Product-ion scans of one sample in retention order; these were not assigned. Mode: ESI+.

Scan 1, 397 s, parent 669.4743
strong (>30%): 669.4715 575.5013
medium (5-30%): 317.2013 667.4597 622.0303 576.5048 373.2254 573.4869 301.2527 263.2226
weak (<5%): 232.1898 318.2023 313.2592 95.0574 623.0417 365.1086 337.2569 666.4595

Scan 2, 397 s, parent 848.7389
strong (>30%): 848.7379
medium (5-30%): 846.7223 586.5035 587.5090 584.4841 184.0526 276.0491 585.4933 498.3758 845.6996 236.1338
weak (<5%): 499.3806 575.4980 787.6228 480.3595 568.5021 500.3850 846.6104

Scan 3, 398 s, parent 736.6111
strong (>30%): 736.6111 474.3751
medium (5-30%): 236.1339 475.3790 498.3765 500.3902 456.3641
weak (<5%): 480.3650 499.3785 144.0791 457.3665 476.3814 482.3797 501.3943 237.1374 162.0912 481.3686 483.3833

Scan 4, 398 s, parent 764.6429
strong (>30%): 764.6429 762.6273
medium (5-30%): 502.4073 500.3909 498.3754 236.1341 503.4106 674.5433 761.6125 480.3645
weak (<5%): 499.3795 501.3949 484.3954 144.0792 482.3786 504.4124 675.5469 673.5368

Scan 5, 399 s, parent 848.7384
strong (>30%): 848.7385
medium (5-30%): 846.7216 586.5021 498.3763 584.4890 184.0554 236.1330 585.4927
weak (<5%): 845.7098 575.5057 276.0503 500.3933 588.5154 587.5136 787.6339 499.3851 736.6102 568.4946

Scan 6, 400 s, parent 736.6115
strong (>30%): 736.6115 474.3754
medium (5-30%): 236.1339 475.3784 498.3763 456.3639 500.3897
weak (<5%): 499.3788 480.3646 144.0784 482.3794 476.3815 457.3693 237.1370 501.3947 162.0918 481.3692 575.5016

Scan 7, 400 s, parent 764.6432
strong (>30%): 764.6427 762.6271
medium (5-30%): 502.4065 498.3750 500.3911 236.1338 503.4116 499.3797
weak (<5%): 480.3640 674.5434 501.3948 761.6116 484.3956 482.3791 481.3690 144.0791 504.4136 162.0917

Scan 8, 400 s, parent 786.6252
strong (>30%): 699.5558 786.6231 184.0541 700.5590 697.5399
medium (5-30%): 784.6073 712.5859 698.5455 701.5620 599.5041 713.5881 185.0572 710.5690
weak (<5%): 603.5305 600.5057 415.2762 207.9819 783.5809

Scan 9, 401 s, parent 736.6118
strong (>30%): 736.6115 474.3752
medium (5-30%): 236.1339 498.3759 475.3786 456.3647 500.3910
weak (<5%): 499.3801 480.3657 144.0791 457.3674 482.3796 476.3824 501.3956 237.1372 162.0916 481.3693 575.5054

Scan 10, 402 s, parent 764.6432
strong (>30%): 764.6429 762.6273
medium (5-30%): 502.4071 498.3760 500.3908 236.1341 503.4115
weak (<5%): 499.3793 501.3947 480.3648 674.5416 484.3953 761.6130 482.3799 144.0791 504.4140 481.3691 673.5388

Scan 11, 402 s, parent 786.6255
strong (>30%): 699.5550 786.6253 184.0540 700.5584 697.5384
medium (5-30%): 784.6077 712.5875 698.5433 701.5623 599.5058 713.5929 600.5037 603.5344
weak (<5%): 710.5685 185.0568 415.2753 419.3084 783.5713

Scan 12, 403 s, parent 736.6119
strong (>30%): 736.6120 474.3755
medium (5-30%): 236.1341 475.3784 498.3756 456.3640 500.3915
weak (<5%): 499.3797 480.3656 144.0792 476.3820 457.3690 237.1373 482.3813 501.3961 481.3695 162.0914 575.5043

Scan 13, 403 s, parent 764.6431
strong (>30%): 764.6433 762.6273
medium (5-30%): 502.4075 498.3758 500.3908 236.1345 503.4106
weak (<5%): 480.3643 499.3805 501.3946 484.3967 761.6127 674.5409 482.3795 144.0786 481.3686 504.4160 237.1382

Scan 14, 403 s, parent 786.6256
strong (>30%): 699.5556 786.6253 700.5582 184.0540 697.5414
medium (5-30%): 784.6092 712.5859 698.5449 701.5673 599.5013 713.5930 603.5341 415.2766
weak (<5%): 710.5741 600.5096 185.0580 711.5788 419.3079

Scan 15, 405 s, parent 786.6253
strong (>30%): 699.5562 786.6236 184.0542 700.5591 697.5403
medium (5-30%): 784.6096 698.5427 712.5864 701.5632 599.5049 713.5894 600.5069 603.5352
weak (<5%): 710.5735 415.2760 185.0572 419.3067 207.9829

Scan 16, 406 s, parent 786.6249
strong (>30%): 699.5558 786.6246 184.0547 700.5584 697.5387
medium (5-30%): 784.6069 712.5867 698.5435 701.5621 599.5022 713.5925 415.2784 603.5330
weak (<5%): 185.0564 600.5040 710.5756 711.5747 783.5743

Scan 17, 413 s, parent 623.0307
strong (>30%): 623.0314 540.0039
medium (5-30%): 558.0139 477.9850 455.9821 475.9921 393.9643 415.9649 541.0042 331.9437 413.9713 351.9526
weak (<5%): 289.9279 291.9254 478.9880

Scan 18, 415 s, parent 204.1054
strong (>30%): 158.0954 98.0685
medium (5-30%): 159.0968 116.0457 156.1522 102.0285 69.0382 88.0102 132.0564 135.9486
weak (<5%): 170.0557 144.0232

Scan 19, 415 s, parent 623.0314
strong (>30%): 623.0320 540.0038 477.9859
medium (5-30%): 558.0148 475.9882 393.9648 455.9839 413.9685 415.9670 331.9448 541.0055 351.9493 559.0182 269.9233 457.9812 289.9289
weak (<5%): 290.9124 333.9427

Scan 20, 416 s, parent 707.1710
strong (>30%): 707.1694
weak (<5%): 613.4805 361.0181 705.5173 357.0588 355.0578 356.0591 446.3423 551.3276 301.0482 225.0486 358.0594 470.3450 431.0849 284.9960 223.0461 277.2042 614.4902

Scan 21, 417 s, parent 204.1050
strong (>30%): 158.0961 98.0690
medium (5-30%): 102.0284 69.0377 88.0116 116.0482 91.0253
weak (<5%): 102.0694 159.0939 116.9469 174.0496 158.0728

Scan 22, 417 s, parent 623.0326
strong (>30%): 623.0329 540.0040
medium (5-30%): 477.9845 558.0157 455.9836 475.9923 393.9638 415.9680 541.0052 413.9691 351.9489 331.9433 289.9311
weak (<5%): 290.9153

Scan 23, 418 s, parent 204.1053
strong (>30%): 158.0954 98.0691
medium (5-30%): 102.0278 159.0703 105.0447 156.1537 170.0653 163.0082 163.0754 161.0678 124.0576

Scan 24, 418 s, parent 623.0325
strong (>30%): 623.0312 540.0048 558.0172
medium (5-30%): 477.9844 475.9898 455.9818 393.9662 413.9716 331.9416 415.9656 541.0092 351.9504
weak (<5%): 457.9790 289.9301

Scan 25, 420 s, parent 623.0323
strong (>30%): 623.0320 540.0051
medium (5-30%): 477.9855 558.0170 475.9897 393.9636 455.9810 415.9678 541.0037 413.9726 331.9444 351.9512
weak (<5%): 287.9356 457.9738 290.9161

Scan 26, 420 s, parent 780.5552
strong (>30%): 184.0545 697.5366 146.9595 699.5522
medium (5-30%): 780.5521 721.4802 597.4857 575.5017 722.4827 778.6574 598.4869 698.5447 599.4989 207.9785 712.5886 777.6477 710.5762 661.4844

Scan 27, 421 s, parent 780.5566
strong (>30%): 184.0538 146.9594 780.5554 697.5369 699.5555
medium (5-30%): 597.4845 721.4795 598.4868 575.5048 778.6609 698.5438 207.9802 722.4843 576.5041 185.0569 86.0666 599.4981 712.5864

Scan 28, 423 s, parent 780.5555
strong (>30%): 184.0541 146.9587 697.5398 597.4839
medium (5-30%): 699.5527 780.5549 721.4794 598.4882 575.5015 778.6589 698.5450 722.4824 185.0578 712.5914 86.0674 207.9802 710.5741 777.6416

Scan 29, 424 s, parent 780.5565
strong (>30%): 184.0545 146.9597 697.5403
medium (5-30%): 780.5522 597.4863 699.5544 721.4814 778.6589 575.5028 598.4907 722.4839 698.5447 599.4995
weak (<5%): 576.5032 710.5729 207.9801 712.5834 695.5197

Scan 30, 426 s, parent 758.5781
strong (>30%): 184.0541
medium (5-30%): 671.5238 500.3916 498.3754 758.5858 502.4072 236.1340 599.5042 672.5253 185.0572
weak (<5%): 480.3654 501.3958 600.5091 673.5333 684.5558 575.5025 124.9745 484.3958

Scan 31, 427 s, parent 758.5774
strong (>30%): 184.0538
medium (5-30%): 500.3916 498.3748 671.5238 502.4077 758.5847 236.1337 599.5038 672.5275
weak (<5%): 185.0572 600.5058 501.3930 480.3644 673.5325 684.5554 124.9753 484.3963 575.5035

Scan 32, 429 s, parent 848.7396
strong (>30%): 848.7364
medium (5-30%): 586.5035 846.7221 584.4854 498.3769 787.6295
weak (<5%): 500.3957 587.5079 845.7084 499.3802 786.6160 480.3653 236.1328 184.0549 721.4807 844.7020 722.4832 568.4891

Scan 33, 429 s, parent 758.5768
strong (>30%): 184.0540
medium (5-30%): 500.3915 498.3760 758.5859 502.4074 671.5231 599.5031 236.1341 185.0571
weak (<5%): 672.5278 480.3636 600.5078 501.3951 484.3923 575.4990 673.5314 482.3827 499.3809

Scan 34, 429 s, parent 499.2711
strong (>30%): 499.2700
medium (5-30%): 497.3795 236.1349 176.0488
weak (<5%): 339.2771 105.0417 497.2853 119.0595

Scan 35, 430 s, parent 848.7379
strong (>30%): 848.7374
medium (5-30%): 846.7233 586.4991 236.1320 584.4938 498.3744 787.6339
weak (<5%): 587.5082 786.6227 845.7042 184.0569 780.5611 566.4835 585.4881 568.4924 700.5537 575.5078 499.3837

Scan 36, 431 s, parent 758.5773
strong (>30%): 184.0539
medium (5-30%): 500.3904 498.3761 502.4064 758.5870 671.5231 236.1331 599.5039 185.0566 672.5251
weak (<5%): 480.3636 600.5046 501.3951 684.5594 575.5020 673.5363 263.2233 499.3809

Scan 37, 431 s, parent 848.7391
strong (>30%): 848.7376
medium (5-30%): 586.5042 846.7202 498.3724 584.4912 587.5081 236.1332
weak (<5%): 184.0530 787.6371 780.5613 786.6229 845.7064 700.5553 597.4827 480.3678 585.4910 566.4721 781.5666

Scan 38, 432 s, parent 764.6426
strong (>30%): 764.6426 502.4073
medium (5-30%): 762.6273 498.3748 236.1339 500.3907 503.4111 499.3795 480.3648
weak (<5%): 484.3951 501.3932 144.0796 504.4112 237.1361 482.3775 481.3679 485.4001 162.0907

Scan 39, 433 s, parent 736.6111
strong (>30%): 736.6115 474.3752
medium (5-30%): 498.3767 236.1340 475.3778 456.3647
weak (<5%): 499.3786 480.3666 575.5040 144.0786 500.3860 476.3816 457.3673 481.3669 597.4848 237.1363 163.9879 162.0901

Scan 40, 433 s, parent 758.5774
strong (>30%): 184.0539
medium (5-30%): 500.3922 498.3748 758.5838 502.4067 671.5226 236.1337 599.5027 185.0578 672.5261
weak (<5%): 480.3647 600.5060 501.3950 673.5311 575.5021 684.5568 482.3784 263.2227

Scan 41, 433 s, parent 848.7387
strong (>30%): 848.7377
medium (5-30%): 846.7206 586.5035 498.3759 584.4899 780.5516 587.5043
weak (<5%): 787.6226 845.7029 236.1353 500.3921 786.6179 585.4897 184.0527 699.5611 499.3742 784.6090 844.7050

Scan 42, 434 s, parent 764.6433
strong (>30%): 764.6426 502.4073
medium (5-30%): 762.6273 498.3757 236.1335 503.4106 500.3911 499.3795
weak (<5%): 480.3647 484.3974 501.3945 144.0794 504.4139 481.3678 482.3798 485.3990 237.1366 162.0914

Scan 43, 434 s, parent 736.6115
strong (>30%): 736.6106 474.3749
medium (5-30%): 498.3749 236.1342 475.3776 456.3643
weak (<5%): 499.3788 480.3639 500.3873 476.3827 457.3659 481.3685 237.1373 575.5006 144.0790 576.5067 162.0912 163.9873

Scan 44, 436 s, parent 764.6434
strong (>30%): 764.6430 502.4072
medium (5-30%): 762.6281 498.3760 236.1342 503.4104 500.3907 499.3805
weak (<5%): 480.3642 484.3953 501.3946 504.4121 144.0793 482.3800 481.3688 237.1378 485.3974 162.0915

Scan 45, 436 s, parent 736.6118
strong (>30%): 736.6110 474.3750
medium (5-30%): 498.3761 236.1343 475.3781 456.3656
weak (<5%): 480.3658 499.3794 575.5012 476.3796 500.3846 144.0802 237.1382 481.3661 576.5038 597.4837 163.9871 457.3680

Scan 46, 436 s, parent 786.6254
strong (>30%): 184.0539 699.5541 786.6246 700.5573
medium (5-30%): 697.5385 784.6049 712.5858 783.1890 698.5439 784.1876 701.5635 185.0574 599.5025 713.5913
weak (<5%): 710.5733 419.3052 415.2740 728.5561

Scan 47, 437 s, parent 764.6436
strong (>30%): 764.6425 502.4072
medium (5-30%): 762.6266 498.3754 236.1336 500.3913 503.4107 499.3790
weak (<5%): 480.3647 484.3954 501.3951 144.0796 504.4120 237.1379 481.3672 482.3799 162.0910 485.3994

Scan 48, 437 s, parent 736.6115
strong (>30%): 736.6106 474.3747
medium (5-30%): 498.3748 236.1341 475.3789 456.3635
weak (<5%): 499.3780 480.3639 476.3813 575.5043 144.0798 500.3920 457.3685 481.3700 237.1376 162.0908 576.5045 163.9883

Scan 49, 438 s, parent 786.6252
strong (>30%): 184.0538 699.5538 786.6260 700.5579
medium (5-30%): 783.1895 784.1882 697.5366 784.6057 701.5665 698.5416 712.5855 185.0572 713.5922
weak (<5%): 710.5709 599.5023 415.2777 727.5490 600.5009

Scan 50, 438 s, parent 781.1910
strong (>30%): 184.0540 781.1909 699.5554
medium (5-30%): 697.5380 146.9588 597.4828 721.4835 698.5449 778.6593 575.5070 722.4819 598.4896 712.5869 779.6598
weak (<5%): 207.9797 710.5699 599.4982 357.0581

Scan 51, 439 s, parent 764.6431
strong (>30%): 764.6431 502.4071
medium (5-30%): 762.6274 498.3757 236.1341 500.3916 503.4113 499.3784 480.3642
weak (<5%): 484.3956 501.3948 482.3803 144.0790 481.3687 504.4127 237.1377 485.3993 162.0920

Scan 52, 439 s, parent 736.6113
strong (>30%): 736.6111 474.3743
medium (5-30%): 498.3759 236.1336 475.3776 456.3623
weak (<5%): 499.3770 480.3651 500.3890 575.5031 457.3711 476.3795 481.3688 237.1378 163.9873 162.0902 144.0789 576.5045

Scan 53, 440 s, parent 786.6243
strong (>30%): 184.0540 699.5551 786.6248 700.5601
medium (5-30%): 697.5405 784.6055 712.5890 698.5455 701.5610 185.0569
weak (<5%): 710.5648 713.5896 599.5035 783.1923 419.3075 421.3231 415.2779 86.0664

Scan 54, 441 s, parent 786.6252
strong (>30%): 184.0541 699.5560 786.6238 700.5599
medium (5-30%): 784.6033 697.5399 712.5879 701.5664 698.5436 185.0579 713.5898
weak (<5%): 599.5034 415.2784 710.5793 727.5459 699.4776 683.5630 393.2866

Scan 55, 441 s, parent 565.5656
strong (>30%): 282.2673 310.2998
medium (5-30%): 327.3266 311.3019 281.2827 299.2938 283.2700 309.3156 565.5667
weak (<5%): 328.3285 300.2953 312.3118 563.3610 162.0308 365.0973 562.4031 284.2844 563.4252

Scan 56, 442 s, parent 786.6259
strong (>30%): 184.0542 699.5562 786.6240 700.5579
medium (5-30%): 697.5412 784.6077 712.5854 701.5629 698.5425 185.0564 713.5919 415.2745
weak (<5%): 599.5013 710.5700 417.2942 419.3083 603.5366 502.3506

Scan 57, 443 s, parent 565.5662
strong (>30%): 310.2997 282.2665
medium (5-30%): 299.2943 311.3022 327.3265 309.3158 283.2705 281.2831 565.5668 300.2944
weak (<5%): 328.3297 563.3876 562.3995 365.0916 284.2773 122.0693 312.3102 563.3156

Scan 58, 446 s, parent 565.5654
strong (>30%): 310.3005 282.2669 311.3030
medium (5-30%): 281.2827 327.3257 299.2934 309.3155 283.2715 565.5648 563.3831 328.3308 300.2950
weak (<5%): 562.3893 563.3140 284.2688 365.0934 367.1972 312.3088

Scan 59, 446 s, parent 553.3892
strong (>30%): 550.6260 313.1692 551.6299
medium (5-30%): 551.3536 553.3837 314.1742
weak (<5%): 298.3346 315.1713 263.1800 365.0921 176.0477 550.5502 133.0594 202.0279 207.0822

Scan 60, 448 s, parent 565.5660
strong (>30%): 282.2666 310.3001
medium (5-30%): 299.2965 327.3256 309.3159 311.3021 281.2820 283.2685 565.5655 328.3256 563.3873
weak (<5%): 562.4012 300.2978 135.0555 563.4252 563.3444 312.3070 235.1145

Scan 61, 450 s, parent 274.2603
strong (>30%): 274.2613
medium (5-30%): 256.2482 106.0609 230.1226 254.2328 233.1196 218.0919
weak (<5%): 123.0598 88.0469

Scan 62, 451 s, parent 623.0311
strong (>30%): 623.0334 540.0048
medium (5-30%): 477.9861 558.0178 475.9892 331.9438 393.9632 415.9698 455.9819 351.9521 541.0069 457.9765 413.9674
weak (<5%): 289.9283 478.9822 621.4129 282.2645 329.9477

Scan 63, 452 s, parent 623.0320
strong (>30%): 623.0315 540.0029 477.9867
medium (5-30%): 558.0144 455.9842 413.9676 393.9650 475.9857 415.9681 541.0039 478.9735 620.4341 331.9440 289.9336
weak (<5%): 351.9493 248.9640 333.9400 299.2924

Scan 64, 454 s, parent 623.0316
strong (>30%): 623.0319 540.0033 477.9870
medium (5-30%): 393.9655 558.0161 475.9925 455.9851 331.9428 415.9631 413.9707 621.4095 310.3005 289.9265 395.9550 457.9779
weak (<5%): 620.9125 620.4164 291.9249

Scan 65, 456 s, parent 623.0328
strong (>30%): 623.0309 540.0045 477.9838
medium (5-30%): 558.0148 393.9625 475.9910 455.9799 413.9699 541.0052 289.9327 415.9705 331.9449 327.3268 457.9756 620.4271 621.4106
weak (<5%): 353.9491 478.9908

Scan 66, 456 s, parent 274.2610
strong (>30%): 274.2606
medium (5-30%): 256.2520 106.0617 230.1229 88.0461
weak (<5%): 257.2515 100.0497 105.0430 184.9581 233.1201

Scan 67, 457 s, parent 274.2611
strong (>30%): 274.2612
medium (5-30%): 256.2514 254.2342 88.0462 102.0635 106.0605 257.2548 233.1200 149.0692
weak (<5%): 230.1187 217.0357

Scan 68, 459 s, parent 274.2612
strong (>30%): 274.2607
medium (5-30%): 256.2502 88.0483 257.2518 254.2366 230.2337 230.1229
weak (<5%): 102.0664 205.0837

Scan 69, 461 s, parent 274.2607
strong (>30%): 274.2612
medium (5-30%): 256.2496 106.0596 230.1244
weak (<5%): 254.2343 257.2566 257.1455 89.0506

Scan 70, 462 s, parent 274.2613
strong (>30%): 274.2620
medium (5-30%): 256.2494 106.0594 191.0665 124.0604 88.0445 230.1239
weak (<5%): 257.2510 70.0358 105.0430 218.0888

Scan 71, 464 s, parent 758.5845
strong (>30%): 184.0539 671.5226 500.3920 758.5916 498.3761
medium (5-30%): 236.1332 502.4088 599.5023 672.5239 673.5320 501.3939 684.5518 480.3689 600.5044 185.0589 482.3807 499.3810
weak (<5%): 601.5108

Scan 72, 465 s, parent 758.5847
strong (>30%): 184.0541 671.5261 500.3918 498.3741 758.5891
medium (5-30%): 502.4075 236.1331 672.5294 599.5032 673.5352 501.3941 480.3596 499.3813 185.0577 600.5078 482.3795 684.5551 601.5128

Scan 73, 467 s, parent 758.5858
strong (>30%): 184.0541 671.5231 500.3911 498.3766 758.5908
medium (5-30%): 502.4067 236.1350 672.5289 599.5043 480.3638 673.5359 501.3956 484.3964 684.5566 185.0576 144.0791 499.3782
weak (<5%): 482.3795

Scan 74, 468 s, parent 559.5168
strong (>30%): 559.5139
medium (5-30%): 557.4386 184.9598
weak (<5%): 557.4990 218.0605 122.0703 121.0396 154.9520 123.0160

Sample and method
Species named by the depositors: Several mushrooms species
Instrument: impact HD
Extract: methanol
Material: mushroom fruiting body tissue
Setting: wild collected, mushroom festival, rural
Title: Mount Pisgah Mushrooms 2019 Samples
